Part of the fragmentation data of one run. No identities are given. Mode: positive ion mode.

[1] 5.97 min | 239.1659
85.1027,14
106.0210,6
211.1883,6
239.1693,100

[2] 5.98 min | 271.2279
95.0874,100
97.0837,46
97.0945,45
137.0997,50
171.1204,62
191.0835,34
211.1558,33
235.2095,49

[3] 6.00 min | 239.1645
109.0983,19
119.0724,12
127.1470,25
163.0854,30
167.0888,15
177.1613,13
189.9681,10
210.7848,3
239.1654,100

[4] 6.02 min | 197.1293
91.0627,7
98.0658,1
169.1217,6
197.1323,100

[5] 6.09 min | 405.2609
89.0891,4
176.0802,12
204.0827,6
211.0358,9
219.1158,5
233.0972,8
284.0847,5
296.0657,8
401.2557,3
405.2670,100

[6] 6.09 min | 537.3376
171.0590,8
186.0956,6
214.1151,10
227.1388,4
242.2902,8
262.9077,9
292.1740,11
308.9689,4
311.1599,6
319.1463,11
328.1404,9
389.1986,7
407.1409,8
421.1370,5
424.1139,7
436.4788,7
436.7268,4
447.1249,10
503.0487,6
523.1349,6
535.2328,5
537.3364,100

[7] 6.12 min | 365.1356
98.0038,100
209.1642,76
236.2719,57
239.8698,45
245.8522,30
245.8781,31
299.0989,31
327.0414,59
338.3585,57
349.1295,35
361.4132,46
363.2757,31
363.3373,80

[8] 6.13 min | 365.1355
111.0758,100
230.9142,59
250.2293,60
307.0823,45
307.2393,27
314.3349,38
317.0569,62
325.0584,46
331.1512,51
342.9944,41

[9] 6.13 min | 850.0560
173.0275,8
175.9931,7
217.0879,7
218.1166,11
245.9290,9
267.1097,8
271.9166,8
299.9221,7
307.9757,9
328.9621,8
333.1234,11
340.9310,7
346.9735,12
359.9422,12
391.9040,8
410.2037,11
411.9441,7
421.9957,6
440.9749,6
475.2565,10
496.1726,12
541.2061,7
543.9604,8
584.5799,9
640.7729,7
658.9930,7
675.9847,13
695.9945,8
735.7447,7
779.0902,7
807.9294,19
808.0046,100
808.9896,15
809.0381,10
809.9811,7
850.0444,41

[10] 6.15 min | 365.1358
133.9624,6
186.1315,13
195.1140,2
211.0783,5
218.0480,4
221.2420,5
224.0566,7
243.0831,10
256.1421,11
281.0004,7
307.0692,4
327.0589,6
343.2028,9
343.8028,6
349.2802,8
363.0526,6
363.0835,4
363.1648,10
365.1307,100

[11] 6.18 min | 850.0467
199.0671,11
222.0028,8
227.9288,9
230.1123,13
232.9193,8
233.0942,7
245.9368,21
246.9265,16
260.0160,9
308.7559,7
309.0733,10
314.1019,9
329.2058,9
449.8052,8
451.2540,8
462.9236,10
471.9376,10
471.9702,13
476.8855,7
500.9981,8
543.9255,10
544.9619,8
564.0018,9
625.0945,7
655.9590,7
675.8103,12
675.9416,10
675.9783,11
731.0154,14
787.0596,10
800.8724,8
807.8353,15
807.9935,100
808.9817,8
810.0048,14
850.0529,22

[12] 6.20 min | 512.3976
121.0745,10
123.1205,20
242.2931,9
247.1222,10
255.1970,19
255.2362,33
256.2384,12
261.1082,10
310.9900,9
311.8337,10
312.2908,61
313.0397,4
313.2947,9
314.2568,7
316.9313,9
318.9344,4
346.2053,7
394.3714,6
455.0550,8
478.3588,7
509.2570,7
512.3963,100

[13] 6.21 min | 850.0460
175.9895,16
180.9021,8
217.1003,18
221.9368,11
225.9427,20
236.9579,11
244.1001,8
246.9211,12
285.9915,9
299.9343,9
339.9418,23
340.2030,10
342.9391,13
357.9504,9
359.9489,11
383.9538,9
430.9559,9
462.0130,9
500.8918,8
523.9517,23
563.9772,17
583.9525,12
631.1255,10
636.9813,12
656.9794,9
663.2503,16
675.9753,10
676.9798,9
693.9808,19
807.0778,9
807.9202,18
807.9930,100
808.8478,13
808.9906,15
810.0126,15
850.0458,42

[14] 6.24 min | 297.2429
97.0672,29
113.0532,12
123.0824,19
142.9483,18
149.1367,18
165.1619,9
175.1486,17
193.1624,20
205.9146,13
207.1730,16
221.1503,20
221.2203,18
239.2172,13
245.2276,69
257.2523,16
261.2189,18
263.1979,29
263.2317,18
264.2484,11
279.2054,20
279.2368,100
279.9735,8
280.2402,42
280.2698,57
281.2498,16
281.2704,19

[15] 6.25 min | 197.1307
98.0620,11
100.0739,7
123.0626,8
154.9644,9
155.1129,8
169.1439,23
172.9801,8
197.1297,100

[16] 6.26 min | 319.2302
109.0691,9
146.1215,10
175.0120,14
200.0327,10
207.1125,12
235.0624,18
265.2483,10
276.9085,10
301.2151,12
317.2466,12
319.2264,100

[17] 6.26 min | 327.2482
123.0444,8
143.1052,8
185.1588,10
198.1020,7
213.1114,15
253.1392,9
255.1387,6
255.1614,8
265.1374,8
271.1475,6
271.1860,28
272.1721,11
302.2775,5
312.2044,9
312.2317,6
325.2006,8
327.2482,100

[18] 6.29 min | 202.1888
87.0460,40
89.0568,100
97.1008,26
97.9956,29
103.0737,34
115.9982,22
117.0362,44
117.0934,30
125.1000,31
145.1108,33
183.1781,28
183.9576,9
184.0919,24
202.1886,37

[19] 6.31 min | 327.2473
141.1657,32
143.0327,10
178.1391,48
197.0847,37
225.1417,46
244.0138,43
244.1323,47
250.9923,41
253.1465,100
265.2133,24
279.1169,11
302.9781,26
303.1138,34
309.2081,24

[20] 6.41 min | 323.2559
139.1171,21
181.0918,6
211.0986,21
227.0477,11
254.8163,22
278.0914,8
283.2522,9
285.0108,18
307.2705,11
317.1219,13
323.2522,100

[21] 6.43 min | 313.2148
164.9312,14
172.1289,12
217.1971,11
230.1421,11
239.1642,10
253.1803,10
271.1062,11
279.2622,14
285.0445,7
297.2420,18
307.0519,5
307.1225,6
311.1489,10
313.2101,100

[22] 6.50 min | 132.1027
86.0976,27
132.1058,100

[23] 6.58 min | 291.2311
159.1143,30
242.0774,18
251.1499,21
258.3065,5
274.2231,26
289.1678,7
289.1979,10
291.2277,100

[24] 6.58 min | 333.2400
109.1020,11
147.1222,12
189.0481,10
210.7801,6
240.2586,9
241.2731,12
248.0233,8
289.0676,11
330.1276,11
333.2430,100

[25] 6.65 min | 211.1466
115.0978,2
154.0761,3
165.0900,5
165.1527,4
166.1293,5
183.1542,9
184.1995,1
194.1313,5
211.1485,100

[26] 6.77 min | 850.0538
175.9873,11
225.9338,7
227.9324,9
237.9386,6
246.9179,9
250.9081,9
258.9265,8
267.0229,12
288.0009,9
325.1584,9
328.0950,7
339.9249,13
340.8968,7
357.9537,6
378.8510,7
398.9398,7
411.2514,6
431.9534,7
440.7339,6
496.1450,7
520.9937,6
523.9680,7
528.9478,8
543.9437,6
615.0126,8
638.1226,8
675.9534,11
676.9784,6
693.9662,7
698.8912,10
807.4440,6
807.7346,7
807.7996,7
807.9993,100
808.9750,10
810.0482,8

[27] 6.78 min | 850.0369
171.0249,9
204.9235,9
210.9465,9
228.9284,7
233.1215,14
249.8990,14
289.1107,7
315.9575,13
319.9307,7
321.9457,9
348.9583,10
352.9304,11
359.9471,13
447.9479,8
451.9796,8
452.9373,7
454.9318,8
471.9846,9
523.9470,7
584.9606,9
592.0033,10
656.0024,7
667.6368,15
675.9693,13
676.9998,10
677.9965,10
702.3506,7
747.7635,10
754.0378,7
807.8853,17
808.0090,100
808.9246,10
808.9987,12
812.9734,8
813.1635,7
848.2527,7

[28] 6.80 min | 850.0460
175.9643,8
217.9622,7
228.9111,20
239.0466,15
245.9468,24
293.9132,8
309.9768,10
319.9318,14
324.9374,11
339.9409,10
340.9510,10
349.9879,18
422.7444,13
425.2749,12
426.2678,16
451.9426,7
528.2277,12
541.9991,14
544.9596,20
555.2954,8
555.3906,10
574.2774,7
582.9882,11
584.9504,6
635.9677,12
636.0112,10
655.9658,12
675.9495,13
675.9958,39
807.8220,11
807.9106,12
808.0141,100
808.1033,8
808.9996,25
809.0509,10
850.0378,61

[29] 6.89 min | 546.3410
138.9077,5
142.9482,4
236.0126,5
263.0490,69
264.0481,13
285.2611,5
319.1108,44
320.0479,3
320.1024,4
320.1242,5
329.2433,3
334.9251,5
336.8977,5
347.8828,4
370.9831,4
372.3264,4
375.0954,5
375.1773,88
375.9795,3
376.1606,8
376.1878,14
377.1656,5
377.2093,7
387.3585,5
403.3178,8
431.2357,41
432.1658,3
432.2468,12
449.2452,5
487.1987,5
487.2407,18
487.2966,100
488.2978,32
509.2943,6
517.2522,3
543.3975,3

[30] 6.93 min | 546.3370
119.0843,9
187.0177,7
263.0467,32
263.0957,2
264.0442,8
276.8502,5
319.0413,7
319.1072,62
320.0552,10
320.1092,11
321.0999,11
349.2791,10
373.2765,4
375.0092,7
375.1709,100
376.1227,8
376.1754,26
376.4641,2
378.2589,4
431.2139,15
431.2433,45
431.3023,7
432.2427,21
433.2056,8
433.2370,4
487.1490,9
487.1854,3
487.2239,4
487.2960,90
487.8839,5
488.2885,25
489.0229,3
525.3540,3

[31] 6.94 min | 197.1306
163.8981,2
169.1366,13
172.9840,4
179.1408,8
197.1307,100

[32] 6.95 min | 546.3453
171.0996,15
210.1126,13
263.0490,66
264.0491,14
319.1082,26
320.2676,6
339.2610,3
350.9693,15
355.2106,15
374.8317,11
375.1747,99
376.1721,18
378.3542,13
380.2489,7
431.2068,22
431.2412,43
432.1799,13
447.0087,7
487.1971,7
487.2366,21
487.2907,100
488.2993,32
503.3950,15
506.0548,10
506.3095,15
509.2868,12
529.2644,13

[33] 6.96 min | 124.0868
84.9619,21
85.1341,4
124.0884,100

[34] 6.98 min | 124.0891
124.0571,15
124.0856,100
124.1847,5
124.3215,7
124.5295,7

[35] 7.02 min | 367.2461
117.0879,8
138.9116,10
191.1016,7
233.1590,12
299.1368,9
305.0974,8
311.6920,8
319.1552,7
323.1427,8
324.9821,7
339.1629,7
344.1717,9
345.1902,26
346.0944,9
346.1815,15
362.1744,6
365.1347,7
367.2417,100

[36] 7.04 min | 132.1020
86.0945,81
88.2348,6
132.1037,100

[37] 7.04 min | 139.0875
121.0782,36
139.0883,100

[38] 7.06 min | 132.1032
86.0965,30
132.1023,100

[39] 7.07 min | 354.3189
97.0480,38
117.0752,31
142.9462,39
231.1255,25
257.2061,27
295.2835,28
299.2757,23
321.0114,22
328.8919,32
331.1965,28
331.3038,100
334.6862,22
349.3349,27
352.2618,53
352.3112,17

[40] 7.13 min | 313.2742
82.9438,9
95.0897,11
209.1826,8
257.2461,7
269.1471,9
293.1739,3
311.2620,5
313.2774,100

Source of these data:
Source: Staphylococcus caprae
Acquired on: maXis
Preparation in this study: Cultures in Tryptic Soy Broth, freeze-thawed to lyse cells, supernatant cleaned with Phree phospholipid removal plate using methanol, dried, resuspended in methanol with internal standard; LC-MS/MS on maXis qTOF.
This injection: material: bacterial culture supernatant extract; medium: Tryptic Soy Broth; setting: healthy human skin isolate; extract: methanol
Title: Staphylococcus healthy skin isolates
Repository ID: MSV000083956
